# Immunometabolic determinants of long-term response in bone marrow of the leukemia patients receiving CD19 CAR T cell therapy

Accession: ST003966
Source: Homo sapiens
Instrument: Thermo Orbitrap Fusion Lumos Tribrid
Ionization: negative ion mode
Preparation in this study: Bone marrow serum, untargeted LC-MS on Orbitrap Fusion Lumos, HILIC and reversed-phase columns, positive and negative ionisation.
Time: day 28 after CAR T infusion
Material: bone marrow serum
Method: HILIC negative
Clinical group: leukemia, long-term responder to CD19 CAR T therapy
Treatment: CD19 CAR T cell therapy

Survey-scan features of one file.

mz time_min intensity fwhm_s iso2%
299.2592 1.21 1.1e6 4 -
254.9817 1.21 3.3e5 4 -
112.0153 1.21 3.1e5 9 -
267.0157 1.21 2.7e5 3 -
82.9541 1.21 1.4e5 3 -
121.0444 1.21 1.2e5 16 -
226.1450 1.21 9.6e4 8 -
193.1234 1.21 8.4e4 4 -
171.0663 1.21 8.2e4 8 -
166.0146 1.21 8.1e4 7 -
295.2279 1.22 9.6e5 5 -
169.1234 1.22 8.5e5 4 -
298.2469 1.22 4.2e5 6 -
233.1547 1.22 3.4e5 71 -
235.1215 1.22 3.2e5 19 -
411.1851 1.22 2.4e5 7 -
273.0802 1.22 1.5e5 11 -
297.2799 1.22 1.1e5 8 -
139.0070 1.22 1.0e5 4 -
165.0193 1.22 1.0e5 9 -
285.2435 1.22 1.0e5 3 -
76.9700 1.22 9.4e4 12 -
172.1060 1.22 8.0e4 8 -
393.2781 1.22 7.9e4 2 -
263.9499 1.23 1.4e5 6 -
453.0865 1.23 1.2e5 4 -
329.1178 1.23 1.1e5 3 -
116.9335 1.23 1.1e5 5 -
391.1796 1.23 1.0e5 5 -
255.0875 1.23 9.7e4 3 -
472.0818 1.23 8.8e4 3 -
365.2466 1.23 7.7e4 4 -
311.2229 1.24 5.5e5 5 -
260.0234 1.24 2.5e5 5 -
279.2470 1.24 2.1e5 5 -
263.1289 1.24 2.1e5 3 -
255.2450 1.24 1.6e5 2 -
178.9937 1.24 1.6e5 30 -
235.9718 1.24 1.5e5 7 -
377.2363 1.24 1.3e5 6 -
227.1654 1.24 1.2e5 11 -
211.0977 1.24 1.1e5 9 -
377.2004 1.25 7.3e5 5 -
313.1196 1.25 6.9e5 20 -
167.1078 1.25 4.1e5 5 -
269.2486 1.25 4.0e5 18 -
143.1078 1.25 1.5e5 11 -
237.9698 1.25 1.4e5 6 -
144.0506 1.25 1.4e5 6 -
481.4266 1.25 9.8e4 3 -
375.2207 1.25 8.9e4 4 -
297.2071 1.25 8.8e4 4 -
279.1969 1.26 2.2e5 3 -
561.4881 1.26 2.0e5 5 -
375.1847 1.26 1.9e5 7 -
290.1763 1.26 1.1e5 7 -
257.1759 1.26 1.0e5 11 -
559.4727 1.27 1.0e6 4 -
245.0671 1.27 6.5e5 4 -
137.0244 1.27 1.4e5 10 -
250.1449 1.27 1.4e5 34 -
479.4110 1.27 1.3e5 6 -
166.9937 1.27 9.9e4 12 -
425.2552 1.27 9.0e4 12 -
371.1900 1.28 7.8e5 3 -
239.0754 1.28 7.7e5 4 -
411.3484 1.28 6.9e5 5 -
179.0714 1.28 6.5e5 3 -
515.4110 1.28 6.4e5 3 -
155.0615 1.28 6.3e5 42 -
531.4422 1.28 5.2e5 3 -
195.1391 1.28 4.1e5 5 -
505.4263 1.28 3.5e5 5 -
93.0094 1.28 3.5e5 21 -
605.2390 1.28 2.4e5 2 -
311.2957 1.28 2.0e5 16 -
174.0197 1.28 1.9e5 3 -
313.1758 1.28 1.9e5 8 -
497.3852 1.28 1.9e5 11 -
533.4574 1.28 1.8e5 3 -
298.0868 1.28 1.7e5 7 -
469.3900 1.28 1.6e5 2 -
254.0606 1.28 1.6e5 11 -
243.0934 1.28 1.6e5 5 -
477.1627 1.28 1.4e5 4 -
341.1960 1.28 1.3e5 9 -
431.1384 1.28 1.3e5 2 -
122.0329 1.28 1.1e5 12 -
291.9888 1.28 1.1e5 8 -
251.0959 1.28 1.1e5 9 -
171.0122 1.28 1.1e5 3 -
114.0196 1.28 1.0e5 11 -
243.1602 1.28 8.7e4 10 -
549.4530 1.29 1.2e6 6 -
555.4423 1.29 1.1e6 5 -
503.4108 1.29 1.0e6 4 -
359.2078 1.29 1.0e6 3 -
285.1245 1.29 9.5e5 3 -
529.4267 1.29 7.7e5 3 -
453.3953 1.29 2.3e5 3 -
415.2163 1.29 2.0e5 4 -
253.1348 1.29 1.8e5 4 -
126.9050 1.29 1.0e5 11 -
451.3796 1.30 8.4e5 3 -
477.3952 1.30 6.3e5 5 -
437.3640 1.30 4.6e5 4 -
239.0855 1.30 4.4e5 5 -
527.4111 1.30 1.9e5 3 -
165.0409 1.30 7.4e4 13 -
574.4565 1.31 1.2e6 6 -
199.0071 1.31 4.3e5 5 -
409.3329 1.31 3.1e5 7 -
319.2302 1.31 2.2e5 15 -
158.9118 1.31 1.8e5 29 -
475.3795 1.32 1.2e6 5 -
435.3484 1.32 1.1e6 4 -
499.3798 1.32 7.0e5 4 -
459.3486 1.32 4.9e5 5 -
293.2124 1.32 3.6e5 4 -
395.3168 1.32 3.3e5 6 -
443.2115 1.32 2.1e5 4 -
160.9115 1.32 1.9e5 26 -
487.3798 1.32 1.3e5 3 -
431.3171 1.33 1.2e6 3 -
545.4217 1.33 1.0e6 5 -
579.4995 1.33 8.7e5 3 -
547.4372 1.33 7.1e5 7 -
461.3642 1.33 6.8e5 3 -
571.4375 1.33 6.7e5 5 -
277.1837 1.33 3.7e5 14 -
469.3535 1.33 3.5e5 5 -
569.4781 1.33 3.4e5 5 -
453.2321 1.33 2.8e5 6 -
207.0121 1.33 2.8e5 4 -
397.3327 1.33 2.3e5 6 -
581.5141 1.33 2.2e5 2 -
225.5614 1.33 2.0e5 4 -
463.3798 1.33 1.7e5 5 -
481.3901 1.33 1.6e5 8 -
299.1492 1.33 1.4e5 12 -
72.9931 1.33 1.2e5 13 -
405.3015 1.34 7.0e5 7 -
471.3484 1.34 6.2e5 6 -
403.3585 1.34 5.8e5 3 -
425.3279 1.34 5.7e5 7 -
407.3171 1.34 5.4e5 5 -
223.0977 1.34 4.9e5 3 -
551.4683 1.34 4.7e5 6 -
249.0075 1.34 4.3e5 4 -
305.2157 1.34 3.8e5 13 -
408.0488 1.34 3.5e5 3 -
404.3621 1.34 2.8e5 2 -
387.1648 1.34 2.7e5 5 -
79.9573 1.34 2.1e5 15 -
510.3440 1.34 2.1e5 5 -
162.9824 1.34 1.9e5 37 -
543.4059 1.34 1.8e5 4 -
381.3013 1.34 1.7e5 5 -
469.3329 1.34 1.6e5 3 -
507.2243 1.34 1.2e5 3 -
249.1861 1.34 1.1e5 6 -
393.3013 1.35 1.1e6 4 -
515.3745 1.35 1.1e6 5 -
453.3590 1.35 9.3e5 5 -
451.3434 1.35 7.9e5 7 -
291.1999 1.35 4.8e5 13 -
182.9886 1.35 3.9e5 69 -
388.2534 1.35 3.8e5 3 -
455.3381 1.35 3.0e5 3 -
553.4829 1.35 2.5e5 2 -
347.2958 1.35 2.2e5 7 -
477.3587 1.35 2.2e5 5 -
475.3432 1.35 1.9e5 4 -
587.4324 1.35 1.9e5 6 -
508.3280 1.35 1.7e5 4 -
513.3591 1.35 1.6e5 5 -
112.9716 1.35 1.5e5 6 -
454.2817 1.35 1.5e5 3 -
401.3428 1.35 1.3e5 11 -
167.0463 1.35 1.0e5 12 -
565.4478 1.36 1.1e6 5 -
589.4483 1.36 7.9e5 6 -
449.3278 1.36 7.4e5 5 -
523.4367 1.36 6.3e5 7 -
658.4906 1.36 4.9e5 6 -
530.3701 1.36 4.0e5 4 -
411.3121 1.36 3.5e5 7 -
369.3012 1.36 3.5e5 3 -
531.3703 1.36 2.9e5 8 -
423.3121 1.36 2.8e5 7 -
479.3746 1.36 2.3e5 6 -
160.9375 1.36 2.2e5 15 -
95.9523 1.36 2.0e5 8 -
554.3707 1.36 1.9e5 3 -
207.1390 1.36 1.9e5 37 -
441.3016 1.36 1.6e5 3 -
500.3237 1.36 1.5e5 3 -
114.9899 1.36 8.5e4 13 -
656.4752 1.37 7.1e5 4 -
220.1469 1.37 6.5e5 5 -
